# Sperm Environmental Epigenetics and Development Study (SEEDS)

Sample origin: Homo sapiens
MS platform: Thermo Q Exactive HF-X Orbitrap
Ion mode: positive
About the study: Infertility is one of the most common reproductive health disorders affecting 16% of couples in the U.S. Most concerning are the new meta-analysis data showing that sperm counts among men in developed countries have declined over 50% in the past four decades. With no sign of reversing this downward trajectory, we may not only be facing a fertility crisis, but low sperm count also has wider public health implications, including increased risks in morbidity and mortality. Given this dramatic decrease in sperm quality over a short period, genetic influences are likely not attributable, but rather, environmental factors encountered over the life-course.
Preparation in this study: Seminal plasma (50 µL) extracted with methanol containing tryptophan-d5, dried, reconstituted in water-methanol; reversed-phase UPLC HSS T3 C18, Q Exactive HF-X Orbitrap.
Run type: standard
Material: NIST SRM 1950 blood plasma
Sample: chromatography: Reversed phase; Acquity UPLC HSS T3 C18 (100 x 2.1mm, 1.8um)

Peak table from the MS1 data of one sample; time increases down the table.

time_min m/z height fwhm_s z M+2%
17.64 187.0941 1.2e6 76 - -
17.64 159.9510 1.0e6 87 - -
17.64 154.0839 9.2e5 85 - -
17.64 209.1148 7.4e5 34 - -
17.64 161.0111 4.7e5 33 - -
17.64 233.0784 4.6e5 13 - -
17.64 86.0600 3.9e5 8 - -
17.66 727.5755 4.7e6 5 - -
17.66 165.0887 1.1e6 82 - -
17.66 136.0734 8.8e5 99 - -
17.66 336.1285 7.1e5 113 - -
17.66 209.0095 4.7e5 45 - -
17.69 447.3447 3.4e6 13 1 -
17.69 754.5391 2.1e6 6 - -
17.69 170.0568 1.3e6 72 - -
17.69 155.0679 1.1e6 59 - -
17.69 160.9487 9.6e5 79 - -
17.69 192.9752 4.7e5 41 - -
17.69 685.4360 4.6e5 11 - -
17.69 136.9599 4.4e5 25 - -
17.69 158.9983 3.5e5 19 - -
17.72 730.5390 7.0e6 6 - -
17.72 168.9859 4.6e6 72 - -
17.72 185.1149 4.0e6 68 - -
17.72 158.9516 2.2e6 73 - -
17.72 153.0524 1.1e6 76 - -
17.72 143.0680 1.0e6 68 - -
17.72 357.1469 1.0e6 31 - -
17.72 190.9777 9.3e5 62 - -
17.72 110.0965 7.0e5 85 - -
17.72 215.0526 6.7e5 85 - -
17.72 168.9768 6.0e5 14 - -
17.72 197.9826 5.9e5 38 - -
17.72 154.1227 4.4e5 61 - -
17.72 180.0283 3.8e5 20 - -
17.74 90.9767 3.3e6 57 - -
17.74 158.9641 3.1e6 59 - -
17.74 153.0887 2.9e6 59 - -
17.74 140.0683 1.8e6 45 - -
17.74 158.9533 1.6e6 76 - -
